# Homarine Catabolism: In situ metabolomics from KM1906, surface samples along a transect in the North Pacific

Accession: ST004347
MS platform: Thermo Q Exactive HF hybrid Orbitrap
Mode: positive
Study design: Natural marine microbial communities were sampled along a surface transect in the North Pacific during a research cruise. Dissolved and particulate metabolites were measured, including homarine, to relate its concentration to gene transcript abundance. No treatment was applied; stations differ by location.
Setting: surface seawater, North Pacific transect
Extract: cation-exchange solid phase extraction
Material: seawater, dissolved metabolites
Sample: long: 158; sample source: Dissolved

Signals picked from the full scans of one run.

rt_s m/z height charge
845 470.941 7.7e4 -
846 246.965 3.6e5 1
846 287.992 2.9e5 1
846 268.947 1.1e5 -
847 75.056 2.0e5 -
853 61.040 2.8e5 -
860 64.017 1.6e5 -
862 164.921 4.8e5 -
862 204.913 7.6e4 -
863 284.870 9.1e4 -
863 240.957 7.8e4 -
864 142.939 6.8e5 -
864 133.028 1.5e5 -
865 262.888 4.6e5 -
865 382.837 1.1e5 -
866 257.933 1.9e5 -
867 111.092 1.3e5 -
868 487.921 8.0e4 -
872 367.971 1.3e5 -
873 133.028 6.2e5 -
873 593.004 1.4e5 1
873 597.959 1.4e5 1
873 707.998 9.1e4 1
874 248.022 3.8e5 -
874 482.966 1.2e5 -
874 230.995 1.2e5 -
874 292.015 9.6e4 -
875 363.016 1.5e5 -
875 478.010 1.3e5 -
875 712.954 1.1e5 1
876 111.092 1.3e5 -
877 75.056 2.0e5 -
878 119.069 1.4e5 -
878 139.123 1.2e5 -
879 252.977 2.7e5 -
879 602.915 8.1e4 -
880 137.983 3.1e5 -
880 372.927 8.5e4 -
882 382.837 1.2e5 -
882 220.916 1.0e5 -
883 262.888 4.2e5 -
883 128.954 1.4e5 -
883 260.001 1.1e5 -
883 285.964 8.2e4 -
884 183.965 1.8e5 -
885 164.921 4.9e5 -
885 111.092 1.2e5 -
885 240.957 8.7e4 -
885 284.870 8.5e4 -
886 204.913 7.8e4 -
887 72.082 1.6e5 -
893 61.040 3.2e5 -
894 111.092 1.3e5 -
894 272.970 1.2e5 -
895 64.017 2.2e5 -
899 64.017 1.9e5 -
903 112.062 1.1e5 -
904 144.928 9.9e4 -
910 125.071 1.1e5 -
911 61.040 3.3e5 -
911 64.017 1.9e5 -
912 400.888 2.4e5 -
912 95.050 1.4e5 -
912 322.910 9.1e4 -
913 119.069 1.7e5 -
913 130.159 1.4e5 -
928 61.040 3.4e5 -
933 391.961 1.4e5 -
937 72.082 1.9e5 -
937 75.101 1.7e5 -
937 112.062 1.1e5 -
937 84.064 1.0e5 -
938 88.076 2.9e5 -
938 75.056 2.3e5 -
938 111.092 1.2e5 -
940 64.017 2.3e5 -
943 98.072 2.1e5 -
952 119.069 1.6e5 -
961 111.092 1.4e5 -
961 60.045 9.6e4 -
963 61.040 3.7e5 -
965 75.056 2.3e5 -
968 396.916 1.7e5 1
969 113.108 2.8e5 -
969 139.123 1.3e5 -
969 474.894 8.9e4 -
982 75.056 2.3e5 -
987 61.040 3.3e5 -
994 113.108 2.7e5 -
996 75.056 2.4e5 -
1006 111.092 1.2e5 -
1009 139.123 1.2e5 -
1012 113.108 2.7e5 -
1017 95.050 2.0e5 -
1018 112.062 1.9e5 -
1020 124.087 2.3e5 -
1021 100.076 2.2e5 -
1023 72.082 2.1e5 -
1029 61.040 3.8e5 -
1030 142.948 9.3e4 -
1032 203.956 9.3e4 -
1033 75.056 2.3e5 -
1033 119.069 1.7e5 -
1033 162.929 1.5e5 -
1033 168.946 1.0e5 -
1034 111.092 1.2e5 -
1034 102.092 8.7e4 -
1036 278.903 7.8e4 -
1040 96.958 9.5e4 -
1042 141.051 7.5e4 -
1045 75.056 2.3e5 -
1046 234.918 9.9e4 -
1048 111.092 1.2e5 -
1048 142.948 9.3e4 -
1056 144.928 1.1e5 -
1057 112.062 1.4e5 -
1059 128.954 1.4e6 -
1059 202.922 1.6e5 -
1063 142.948 8.4e4 -
1071 362.848 9.9e4 -
1072 306.852 3.1e5 -
1072 347.879 1.1e5 -
1073 284.870 9.8e5 -
1073 102.092 1.1e5 -
1074 325.897 3.1e5 -
1074 340.866 1.2e5 -
1074 382.889 9.4e4 -
1075 262.888 2.2e6 -
1075 514.859 8.1e5 -
1075 274.960 8.0e5 -
1075 279.915 4.5e5 -
1075 524.770 2.8e5 -
1075 546.752 2.3e5 -
1075 307.946 1.6e5 -
1075 303.915 1.6e5 -
1075 335.910 1.6e5 -
1075 497.832 1.4e5 -
1075 125.071 9.1e4 -
1075 285.964 8.8e4 -
1075 257.933 7.2e6 1
1075 519.815 5.7e5 -
1075 502.787 9.2e4 -
1075 798.722 8.3e4 -
1078 360.907 1.7e5 -
1078 776.740 9.6e4 -
1079 541.797 1.6e5 -
1079 536.841 1.2e5 -
1080 300.844 7.9e4 -
1084 328.834 1.2e5 -
1098 72.082 2.3e5 -
1098 97.040 8.5e4 -
1098 96.045 8.0e4 -
1099 112.062 2.9e5 -
1099 95.050 2.5e5 -
1099 70.066 1.2e5 -
1102 88.076 2.8e5 -
1103 337.899 5.8e5 -
1103 354.926 1.6e5 -
1103 386.819 1.1e5 -
1104 342.855 3.0e5 -
1104 75.056 2.7e5 -
1104 364.837 2.2e5 -
1105 359.882 1.1e5 -
1109 88.076 2.7e5 -
1109 125.071 8.4e4 -
1118 88.076 2.6e5 -
1119 137.984 1.6e5 -
1120 62.061 3.2e5 -
1120 72.082 1.7e5 -
1125 61.040 4.1e5 -
1145 112.062 1.3e5 -
1145 96.958 1.0e5 -
1147 130.159 1.4e5 -
1150 278.903 8.8e4 -
1156 61.040 3.8e5 -
1161 141.051 8.3e4 1
1170 97.992 3.9e5 -
1177 95.050 2.6e5 -
1180 400.888 1.4e5 1
1181 113.108 2.8e5 -
1181 137.984 1.6e5 -
1186 396.917 9.9e4 -
1189 62.061 3.2e5 -
1189 95.050 2.6e5 -
1191 72.082 1.9e5 -
1191 112.062 1.2e5 -
1193 88.076 2.8e5 -
1193 220.926 9.3e4 -
1194 124.087 2.0e5 -
1194 203.956 1.3e5 -
1205 96.958 1.1e5 -
1210 119.069 1.9e5 -
1215 452.881 8.6e4 -
1235 111.092 1.2e5 -
1236 64.017 3.0e5 -
1236 88.076 2.8e5 1
1236 142.948 1.3e5 -
1237 118.065 2.2e6 1
1237 95.050 3.1e5 -
1237 113.108 3.0e5 -
